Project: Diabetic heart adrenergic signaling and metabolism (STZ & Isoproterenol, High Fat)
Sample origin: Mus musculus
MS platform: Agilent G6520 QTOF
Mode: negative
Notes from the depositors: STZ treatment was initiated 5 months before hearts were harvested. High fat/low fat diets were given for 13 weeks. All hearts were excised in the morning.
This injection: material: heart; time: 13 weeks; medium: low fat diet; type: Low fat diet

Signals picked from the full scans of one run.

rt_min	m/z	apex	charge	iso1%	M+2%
0.17	208.059	9.9e2	-	-	-
0.27	247.031	9.4e2	-	-	-
0.28	465.108	8.4e2	-	-	-
0.45	795.555	8.8e2	-	-	-
0.46	565.516	1.6e3	1	27	-
0.46	232.989	1.1e3	-	-	-
0.48	820.585	1.1e3	-	-	-
0.48	465.113	8.9e2	-	-	-
0.50	791.854	8.2e2	-	-	-
0.51	652.462	8.4e2	-	-	-
0.55	794.543	1.1e3	-	-	-
0.55	285.084	1.0e3	-	-	-
0.55	698.506	8.2e2	-	-	-
0.60	247.035	1.2e3	-	-	-
0.60	795.565	8.2e2	-	-	-
0.65	600.213	9.6e2	-	-	-
0.65	820.592	9.6e2	-	-	-
0.65	818.604	9.2e2	-	-	-
0.65	325.015	8.7e2	-	-	-
0.76	258.905	1.8e3	1	25	-
0.76	600.210	9.9e2	1	63	-
0.80	284.250	8.5e2	-	-	-
0.83	391.270	9.1e2	-	-	-
0.83	698.511	8.8e2	-	-	-
0.83	325.015	8.5e2	-	-	-
0.85	465.109	1.2e3	-	-	-
0.85	208.057	9.3e2	-	-	-
0.85	636.186	8.8e2	-	-	-
0.88	258.907	2.2e3	-	-	-
0.88	289.045	1.1e3	-	-	-
0.90	630.516	8.3e2	-	-	-
0.91	592.338	9.1e2	-	-	-
0.91	123.999	8.2e2	-	-	-
0.96	247.031	1.2e3	-	-	-
1.00	465.118	9.3e2	-	-	-
1.00	746.481	8.0e2	1	73	-
1.01	679.475	9.0e2	-	-	-
1.03	637.182	1.0e3	-	-	-
1.04	794.553	1.1e3	-	-	-
1.06	699.496	1.4e3	-	-	-
1.09	678.457	1.3e3	-	-	-
1.09	838.529	1.2e3	-	-	-
1.11	653.466	9.2e2	-	-	-
1.14	289.047	9.5e2	-	-	-
1.14	636.185	9.5e2	-	-	-
1.19	285.084	1.3e3	-	-	-
1.21	232.989	9.9e2	-	-	-
1.26	672.511	1.5e3	-	-	-
1.26	820.583	1.1e3	-	-	-
1.31	704.468	9.7e2	-	-	-
1.31	636.189	8.7e2	-	-	-
1.33	176.036	1.3e3	-	-	-
1.33	746.487	9.2e2	-	-	-
1.34	677.453	2.8e3	-	-	-
1.34	391.267	1.1e3	-	-	-
1.38	248.959	1.3e3	-	-	-
1.38	851.470	1.1e3	-	-	-
1.43	818.606	9.9e2	-	-	-
1.43	636.181	9.9e2	-	-	-
1.43	795.558	8.4e2	-	-	-
1.44	289.043	1.0e3	-	-	-
1.44	325.017	8.6e2	-	-	-
1.44	711.911	8.1e2	-	-	-
1.46	683.564	1.1e3	-	-	-
1.46	271.085	9.6e2	-	-	-
1.48	702.471	1.8e3	-	-	-
1.48	1112.947	1.0e3	-	-	-
1.48	177.032	9.5e2	-	-	-
1.49	331.251	1.2e3	1	31	-
1.49	724.515	8.3e2	-	-	-
1.51	725.509	1.1e3	-	-	-
1.51	794.549	1.1e3	-	-	-
1.51	685.576	8.8e2	-	-	-
1.53	211.066	1.3e3	-	-	-
1.53	679.477	1.0e3	-	-	-
1.53	630.510	9.8e2	-	-	-
1.54	590.527	2.4e3	1	48	19
1.54	672.507	1.1e3	-	-	-
1.54	652.514	9.6e2	-	-	-
1.56	701.467	3.6e3	-	-	-
1.56	703.464	2.0e3	-	-	-
1.56	442.119	1.4e3	-	-	-
1.56	700.496	1.2e3	-	-	-
1.56	636.185	9.0e2	-	-	-
1.56	726.516	8.2e2	-	-	-
1.58	285.084	1.4e3	-	-	-
1.58	650.546	1.1e3	-	-	-
1.58	208.059	8.9e2	-	-	-
1.59	892.570	8.5e2	-	-	-
1.61	670.560	1.2e3	-	-	-
1.61	698.515	1.1e3	-	-	-
1.61	802.541	1.0e3	-	-	-
1.63	445.170	1.8e3	-	-	-
1.63	683.557	1.4e3	-	-	-
1.64	122.959	3.9e3	-	-	-
1.64	188.928	2.3e3	-	-	-
1.66	339.019	1.8e3	-	-	-
1.66	828.959	1.2e3	-	-	-
1.66	138.932	1.1e3	-	-	-
1.66	812.489	1.1e3	-	-	-
1.66	276.036	1.1e3	-	-	-
1.66	390.113	9.0e2	-	-	-
1.68	345.073	4.3e3	1	23	39
1.68	388.114	1.9e3	-	-	-
1.68	233.033	1.6e3	-	-	-
1.68	275.091	1.1e3	-	-	-
1.68	291.086	8.8e2	-	-	-
1.68	407.251	8.6e2	-	-	-
1.69	247.029	4.3e3	1	15	44
1.69	274.038	3.2e3	-	-	-
1.69	329.078	1.1e3	-	-	-
1.69	232.987	9.9e2	-	-	-
1.69	136.926	9.0e2	-	-	-
1.69	317.077	8.9e2	-	-	-
1.69	288.052	8.6e2	-	-	-
1.69	341.018	8.5e2	-	-	-
1.69	176.971	8.0e2	-	-	-
1.71	325.007	3.2e3	1	20	52
1.71	286.895	1.3e3	-	-	-
1.71	204.902	1.2e3	-	-	-
1.71	331.088	1.0e3	-	-	-
1.72	232.911	3.4e3	-	-	-
1.72	208.922	1.1e3	-	-	-
1.72	470.232	1.1e3	-	-	-
1.72	489.248	1.1e3	-	-	-
1.72	488.242	9.7e2	-	-	-
1.72	472.223	8.5e2	-	-	-
1.72	198.943	8.2e2	-	-	-
1.74	288.892	8.3e2	-	-	-
1.76	198.882	9.2e2	-	-	-
1.77	355.094	3.7e3	-	-	-
1.77	141.007	3.5e3	-	-	-
1.77	116.959	1.6e3	-	-	-
1.77	160.831	1.0e3	-	-	-
1.77	164.968	1.0e3	-	-	-
1.77	246.885	9.8e2	-	-	-
1.79	357.090	1.7e3	-	-	-
1.79	461.171	1.7e3	-	-	-
1.79	850.471	1.1e3	-	-	-
1.79	199.794	1.0e3	-	-	-
1.81	965.965	2.2e3	1	26	-
1.81	327.099	8.0e2	-	-	-
1.82	521.255	2.2e3	-	-	-
1.84	675.449	3.3e3	1	58	-
1.84	197.795	1.7e3	-	-	-
1.84	195.799	1.5e3	-	-	-
1.84	573.286	1.1e3	-	-	-
1.84	621.285	1.0e3	-	-	-
1.84	563.268	8.1e2	-	-	-
1.86	600.488	2.9e3	1	43	58
1.86	469.213	1.8e3	-	-	-
1.86	417.056	1.2e3	-	-	-
1.87	439.241	3.0e3	-	-	-
1.87	517.209	2.0e3	-	-	-
1.87	600.302	1.8e3	-	-	-
1.87	491.219	1.8e3	-	-	-
1.87	704.468	1.1e3	-	-	-
1.87	535.223	1.0e3	-	-	-
1.87	449.262	1.0e3	-	-	-
1.87	503.248	9.4e2	-	-	-
1.89	494.299	3.4e3	1	45	-
1.89	506.303	2.6e3	-	-	-
1.89	547.273	2.2e3	1	56	-
1.89	519.241	1.9e3	-	-	-
1.89	523.268	1.6e3	-	-	-
1.89	593.314	1.5e3	1	53	64
1.89	455.201	1.5e3	-	-	-
1.89	460.237	1.4e3	-	-	-
1.89	485.255	1.1e3	-	-	-
1.89	545.263	1.1e3	-	-	-
1.89	511.229	9.9e2	-	-	-
1.89	471.222	9.7e2	-	-	-
1.89	612.286	8.7e2	-	-	-
1.89	561.268	8.0e2	-	-	-
1.91	549.285	2.9e3	-	-	-
1.91	680.543	2.3e3	-	-	-
1.91	493.201	2.3e3	-	-	-
1.91	467.191	1.8e3	-	-	-
1.91	518.287	1.4e3	-	-	-
1.91	603.936	1.4e3	-	-	-
1.91	507.299	1.4e3	-	-	-
1.91	892.572	1.1e3	1	69	74
1.91	447.218	1.1e3	-	-	-
1.91	496.247	1.0e3	-	-	-
1.91	568.314	9.9e2	-	-	-
1.91	544.295	8.0e2	-	-	-
1.92	463.281	3.9e3	-	-	-
1.92	566.301	3.2e3	1	54	-
1.92	431.199	3.0e3	-	-	-
1.92	481.283	3.0e3	-	-	-
1.92	483.231	2.6e3	1	49	-
1.92	550.291	2.3e3	-	-	-
1.92	297.229	1.9e3	-	-	-
1.92	507.227	1.7e3	-	-	-
1.92	464.272	1.7e3	-	-	-
1.92	540.308	1.6e3	-	-	-
1.92	509.233	1.5e3	-	-	-
1.92	180.008	1.1e3	-	-	-
1.92	868.540	1.1e3	-	-	-
1.92	594.310	1.1e3	-	-	-
1.92	440.243	9.8e2	-	-	-
1.92	623.297	9.6e2	-	-	-
1.94	599.297	3.7e3	-	-	-
1.94	504.288	3.3e3	-	-	-
1.94	459.232	2.2e3	-	-	-
1.94	152.986	2.2e3	-	-	-
1.94	465.293	1.8e3	-	-	-
1.94	574.290	1.7e3	-	-	-
1.94	542.314	1.7e3	-	-	-
1.94	468.226	1.5e3	-	-	-
1.94	508.313	1.5e3	-	-	-
1.94	479.284	1.4e3	-	-	-
1.94	443.298	1.3e3	-	-	-
1.94	621.298	1.1e3	-	-	-
1.94	263.033	1.1e3	-	-	-
1.94	553.184	1.1e3	-	-	-
1.94	607.325	9.7e2	-	-	-
1.94	662.259	9.1e2	-	-	-
1.94	564.296	8.6e2	-	-	-
1.96	701.470	4.4e3	1	44	-
1.96	598.291	4.2e3	-	-	-
1.96	528.281	3.3e3	-	-	-
1.96	513.208	2.3e3	-	-	-
1.96	601.299	1.8e3	-	-	-
1.96	560.308	1.6e3	-	-	-
1.96	508.236	1.5e3	-	-	-
1.96	319.120	1.5e3	-	-	-
1.96	537.251	1.4e3	-	-	-
1.96	243.172	1.3e3	-	-	-
1.96	693.944	1.1e3	-	-	-
1.96	716.502	1.0e3	-	-	-
1.96	118.896	9.8e2	-	-	-
1.96	705.964	9.4e2	-	-	-
1.96	455.294	9.3e2	-	-	-
1.96	564.516	9.2e2	-	-	-
1.96	60.989	8.7e2	-	-	-
1.96	527.274	8.6e2	-	-	-
1.96	469.924	8.5e2	-	-	-
1.96	497.226	8.4e2	-	-	-
1.96	570.313	8.1e2	-	-	-
1.97	581.935	2.9e3	-	-	-
1.97	395.235	9.5e2	-	-	-
1.97	515.322	8.7e2	-	-	-
1.99	551.306	3.2e3	-	-	-
1.99	585.324	2.9e3	-	-	-
1.99	350.289	1.8e3	-	-	-
1.99	279.105	1.8e3	-	-	-
1.99	289.126	1.4e3	-	-	-
1.99	407.213	1.4e3	-	-	-
1.99	491.207	1.4e3	-	-	-
1.99	425.188	1.2e3	-	-	-
1.99	308.270	1.2e3	-	-	-
1.99	394.244	1.1e3	-	-	-
1.99	222.086	1.0e3	-	-	-
1.99	296.243	9.1e2	-	-	-
1.99	357.913	9.0e2	-	-	-
1.99	460.299	8.7e2	-	-	-
1.99	509.316	8.7e2	-	-	-
1.99	423.228	8.0e2	-	-	-
2.01	541.340	3.1e3	-	-	-
2.01	513.302	1.2e3	-	-	-
2.01	553.180	1.0e3	-	-	-
2.02	157.113	4.3e3	-	-	-
2.02	144.036	3.0e3	-	-	-
2.02	307.248	2.8e3	-	-	-
2.02	265.096	2.0e3	-	-	-
2.02	146.072	1.6e3	-	-	-
2.02	85.023	1.1e3	-	-	-
2.02	728.968	8.3e2	-	-	-
2.02	385.152	8.2e2	-	-	-
2.04	227.188	3.2e3	-	-	-
2.04	462.270	2.3e3	-	-	-
2.04	298.259	2.0e3	-	-	-
2.04	322.258	1.5e3	-	-	-
2.04	769.514	1.2e3	-	-	-
2.04	237.173	1.2e3	-	-	-
2.04	868.554	1.1e3	-	-	-
2.04	343.202	9.4e2	-	-	-
2.06	591.530	4.3e3	1	34	-
2.06	417.292	4.1e3	-	-	-
2.06	328.220	3.1e3	-	-	-
2.06	108.989	2.5e3	-	-	-
2.06	239.223	1.9e3	-	-	-
2.06	279.108	1.9e3	-	-	-
2.06	168.056	1.7e3	-	-	-
2.06	326.289	1.6e3	-	-	-
2.06	352.304	1.4e3	-	-	-
2.06	366.314	1.2e3	-	-	-
2.06	368.297	9.9e2	-	-	-
2.06	217.106	9.8e2	-	-	-
2.07	277.200	2.8e3	-	-	-
2.07	324.274	1.8e3	-	-	-
2.07	134.040	1.4e3	-	-	-
2.07	794.543	1.2e3	-	-	-
2.07	145.040	9.4e2	-	-	-
2.07	170.018	8.7e2	-	-	-
2.09	634.588	2.0e3	-	-	-
2.09	287.146	1.9e3	-	-	-
2.09	269.230	1.8e3	-	-	-
2.09	793.281	1.3e3	-	-	-
2.09	672.530	1.2e3	-	-	-
2.09	115.033	1.1e3	-	-	-
2.11	648.601	3.4e3	1	41	-
2.11	402.303	1.8e3	-	-	-
2.11	479.160	1.7e3	-	-	-
2.11	333.259	9.1e2	-	-	-
2.12	620.570	4.0e3	1	45	-
2.12	599.208	3.7e3	1	40	-
2.12	473.362	2.5e3	1	39	-
2.12	123.004	2.1e3	-	-	-
2.12	477.323	1.7e3	-	-	-
2.12	359.100	1.7e3	-	-	-
2.12	405.275	1.6e3	-	-	-
2.14	371.048	4.4e3	1	29	-
2.14	149.000	3.3e3	-	-	-
2.14	708.616	3.2e3	-	-	-
2.14	91.015	2.1e3	-	-	-
2.14	263.102	1.7e3	-	-	-
2.14	213.113	1.5e3	-	-	-
2.14	660.234	1.1e3	-	-	-
2.14	843.624	8.2e2	-	-	-
2.16	848.469	3.7e3	1	54	-
2.16	778.541	2.3e3	1	54	46
2.16	800.530	1.5e3	-	-	-
2.16	593.332	1.1e3	-	-	-
2.17	796.541	3.9e3	1	49	38
2.17	258.061	3.8e3	-	-	-
2.17	868.531	3.7e3	1	64	68
2.17	795.566	3.6e3	-	-	-
2.17	365.229	3.6e3	1	31	-
2.17	846.575	3.3e3	-	-	-
2.17	847.596	2.7e3	-	-	-
2.17	849.618	2.6e3	-	-	-
2.17	872.559	2.4e3	-	-	-
2.17	832.477	2.4e3	1	46	-
2.17	744.527	2.3e3	1	54	-
2.17	777.525	2.2e3	-	-	-
2.17	449.160	1.8e3	-	-	-
2.17	592.334	1.7e3	-	-	-
2.17	736.508	1.3e3	-	-	-
2.17	509.337	1.3e3	-	-	-
2.17	601.470	1.2e3	-	-	-
2.17	750.516	1.2e3	-	-	-
2.17	233.064	9.1e2	-	-	-
2.17	773.550	8.8e2	-	-	-
2.17	875.569	8.3e2	-	-	-
2.19	819.589	4.3e3	-	-	-
2.19	820.576	4.1e3	-	-	-
2.19	821.586	3.7e3	-	-	-
2.19	896.561	2.7e3	1	71	55
2.19	603.465	2.4e3	-	-	-
2.19	269.040	2.2e3	-	-	-
2.19	419.272	1.9e3	1	43	-
2.19	604.478	1.8e3	-	-	-
2.19	447.306	1.6e3	-	-	-
2.19	728.513	1.3e3	-	-	-
2.19	278.049	1.3e3	-	-	-
2.19	1007.692	1.1e3	1	88	-
2.19	746.511	9.9e2	-	-	-
2.21	689.470	3.6e3	-	-	-
2.21	818.594	3.3e3	-	-	-
2.21	602.499	3.2e3	-	-	-
2.21	421.281	2.6e3	1	24	-
2.21	825.548	2.0e3	-	-	-
2.21	669.519	2.0e3	-	-	-
2.21	199.026	1.9e3	-	-	-
2.21	751.532	1.7e3	-	-	-
2.21	589.298	1.6e3	-	-	-
2.21	754.530	1.6e3	-	-	-
2.21	800.535	1.6e3	1	67	-
2.21	423.289	1.1e3	-	-	-
2.21	1164.218	1.1e3	-	-	-
2.21	826.538	1.1e3	-	-	-
2.21	937.969	1.1e3	-	-	-
2.21	943.171	1.1e3	-	-	-
2.21	772.546	1.0e3	-	-	-
2.21	143.037	8.7e2	-	-	-
2.21	519.244	8.6e2	-	-	-
2.21	837.589	8.1e2	-	-	-
2.22	587.298	2.9e3	-	-	-
2.22	1165.218	1.6e3	1	78	68
2.22	662.476	1.2e3	-	-	-
2.22	827.547	1.2e3	-	-	-
2.22	1091.196	1.2e3	1	80	-
2.22	941.169	9.6e2	1	91	-
2.22	719.514	9.3e2	-	-	-
2.22	699.541	9.3e2	-	-	-
2.22	808.561	9.2e2	-	-	-
2.22	858.576	8.6e2	1	67	-
2.24	729.496	2.9e3	1	49	-
2.24	691.477	1.8e3	1	41	-
2.24	755.517	1.7e3	1	47	-
2.24	523.270	1.1e3	-	-	-
2.24	737.311	9.4e2	-	-	-
2.24	1091.203	9.1e2	1	103	-
2.26	123.999	2.7e3	-	-	-
2.26	753.526	2.1e3	-	-	-
2.26	737.526	1.0e3	-	-	-
2.27	269.044	1.9e3	-	-	-
2.27	717.503	1.5e3	-	-	-
